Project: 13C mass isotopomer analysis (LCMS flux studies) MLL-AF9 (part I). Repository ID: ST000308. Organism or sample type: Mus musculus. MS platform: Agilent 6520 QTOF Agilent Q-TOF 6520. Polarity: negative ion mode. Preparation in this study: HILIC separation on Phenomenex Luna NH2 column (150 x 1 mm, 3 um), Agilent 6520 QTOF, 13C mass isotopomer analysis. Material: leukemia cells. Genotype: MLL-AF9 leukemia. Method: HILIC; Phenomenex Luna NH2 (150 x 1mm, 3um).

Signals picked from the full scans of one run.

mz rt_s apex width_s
198.954 696 2.6e3 100
248.041 696 1.4e3 10
171.137 696 1.4e3 158
445.129 698 1.3e3 41
465.160 699 2.1e3 21
818.590 700 5.2e3 188
246.045 700 2.9e3 8
303.000 700 2.2e3 8
171.006 701 1.7e3 7
223.019 701 1.5e3 16
772.474 701 1.4e3 9
248.045 701 1.3e3 15
191.066 702 2.1e3 10
305.017 702 1.5e3 6
233.077 703 2.6e3 11
331.097 703 1.6e3 11
179.055 705 3.6e3 10
298.027 705 1.6e3 10
192.956 705 1.5e3 24
391.286 708 1.5e3 100
388.129 709 1.5e3 23
252.054 711 1.2e3 9
329.921 712 2.3e3 82
1066.325 713 2.0e3 17
327.030 715 2.0e3 5
551.639 715 1.3e3 12
640.276 715 1.2e3 82
412.074 716 1.6e3 7
388.132 717 1.3e3 5
617.241 718 1.5e3 14
299.023 722 4.2e3 11
328.060 723 2.5e3 8
465.151 724 2.1e3 13
276.931 726 3.9e3 130
819.593 726 2.9e3 180
271.155 727 1.2e3 17
507.204 729 2.4e3 11
821.593 730 1.3e3 48
259.920 731 5.7e3 127
522.110 731 1.3e3 46
674.197 732 1.9e3 135
405.155 733 3.0e3 249
575.495 733 1.4e3 11
313.907 734 2.3e3 75
210.839 734 1.2e3 18
260.918 736 3.6e3 131
214.913 736 1.8e3 69
196.902 736 1.4e3 61
309.122 737 1.6e3 10
575.499 737 1.3e3 46
292.890 738 1.4e3 56
271.158 739 1.3e3 13
261.055 741 1.9e3 87
151.028 741 1.7e3 10
780.477 741 1.3e3 43
288.058 742 3.5e3 6
391.024 742 2.1e3 9
311.911 742 2.0e3 72
380.905 742 1.3e3 81
282.064 742 1.3e3 11
347.081 744 1.5e3 6
209.933 744 1.3e3 28
770.533 744 1.2e3 76
195.042 745 2.6e3 17
304.064 747 1.5e3 49
306.075 748 1.9e3 34
197.806 748 1.5e3 146
316.062 748 1.3e3 48
522.109 749 1.3e3 16
330.080 750 2.0e3 61
820.573 752 2.2e3 161
119.032 752 1.9e3 8
271.156 752 1.5e3 23
274.141 752 1.5e3 14
217.003 753 5.5e3 125
311.908 753 1.7e3 11
214.910 753 1.7e3 10
317.095 753 1.5e3 50
231.062 754 2.6e3 35
124.014 755 2.4e3 8
326.036 755 1.8e3 7
522.112 755 1.4e3 10
724.521 755 1.3e3 7
369.239 755 1.2e3 36
249.032 756 5.7e3 67
204.088 756 1.2e3 7
248.043 757 1.6e3 49
156.076 757 1.3e3 30
233.059 758 1.5e3 26
285.097 758 1.2e3 8
314.905 759 3.7e3 89
415.174 759 1.4e3 14
209.079 761 3.9e3 35
331.101 761 2.6e3 59
234.922 761 2.3e3 60
489.269 761 1.4e3 33
174.105 762 4.4e3 33
389.120 762 1.4e3 43
863.565 762 1.4e3 96
337.898 762 1.4e3 9
211.077 763 1.8e3 40
579.076 763 1.4e3 22
136.935 764 2.1e3 60
195.037 765 2.1e3 28
214.912 766 1.7e3 24
159.843 766 1.6e3 31
326.033 766 1.5e3 37
522.108 767 1.5e3 18
210.931 768 4.8e3 56
640.279 768 2.1e3 195
160.841 768 1.9e3 145
347.089 768 1.9e3 33
337.896 768 1.4e3 12
173.956 768 1.4e3 46
445.132 768 1.3e3 40
285.094 768 1.2e3 7
336.897 769 5.7e3 45
329.092 769 2.4e3 74
797.548 769 1.9e3 109
286.911 770 5.0e3 48
345.088 770 4.0e3 50
327.031 770 2.9e3 51
388.130 770 2.2e3 56
470.253 770 1.8e3 55
161.841 771 1.6e3 25
174.955 771 1.4e3 22
146.865 772 2.5e3 71
233.924 772 2.4e3 54
487.278 772 1.8e3 51
423.093 772 1.3e3 41
288.908 773 2.2e3 51
356.993 773 1.7e3 38
335.900 773 1.6e3 45
209.935 773 1.5e3 11
390.131 773 1.3e3 38
270.939 773 1.2e3 25
805.986 774 4.6e3 11
144.868 774 2.7e3 63
501.261 774 1.5e3 35
192.957 774 1.5e3 61
276.047 774 1.4e3 30
269.926 777 1.5e3 7
271.155 777 1.5e3 10
580.257 778 1.4e3 102
271.927 778 1.3e3 9
205.953 779 2.9e3 8
213.967 779 2.3e3 8
207.949 779 1.2e3 8
71.014 780 4.4e3 8
309.030 780 4.1e3 6
289.054 780 2.5e3 7
891.607 780 2.2e3 7
303.020 780 2.1e3 5
154.011 781 4.6e3 8
289.058 781 2.5e3 9
619.238 781 1.6e3 55
345.026 782 3.9e3 5
339.016 782 1.9e3 5
227.983 786 4.1e3 17
360.047 786 1.8e3 11
207.008 786 1.2e3 15
528.081 787 2.6e3 8
221.969 787 1.6e3 19
355.037 787 1.3e3 8
417.000 787 1.3e3 8
905.623 788 2.7e3 14
188.001 788 1.9e3 16
522.064 789 1.9e3 9
228.045 791 1.5e3 11
375.018 792 2.6e3 11
219.970 795 4.4e3 19
417.003 795 1.4e3 15
285.942 796 1.2e3 17
306.075 797 2.2e3 11
283.945 797 1.9e3 13
760.512 798 5.3e3 199
209.078 799 1.4e3 28
119.035 801 4.4e3 10
637.220 801 2.3e3 9
619.239 801 1.4e3 24
486.243 801 1.2e3 11
388.129 802 2.6e3 6
259.919 802 2.2e3 8
505.064 802 2.0e3 9
574.496 802 1.8e3 30
522.111 802 1.7e3 72
248.042 802 1.5e3 10
330.078 802 1.5e3 9
423.095 802 1.2e3 10
520.111 803 3.5e3 72
652.210 803 1.4e3 12
274.051 804 3.3e3 70
316.062 805 1.5e3 9
276.048 805 1.3e3 10
389.128 806 1.7e3 12
787.532 806 1.7e3 158
445.132 806 1.6e3 48
662.102 807 5.6e3 9
698.078 807 3.0e3 9
328.044 807 1.7e3 12
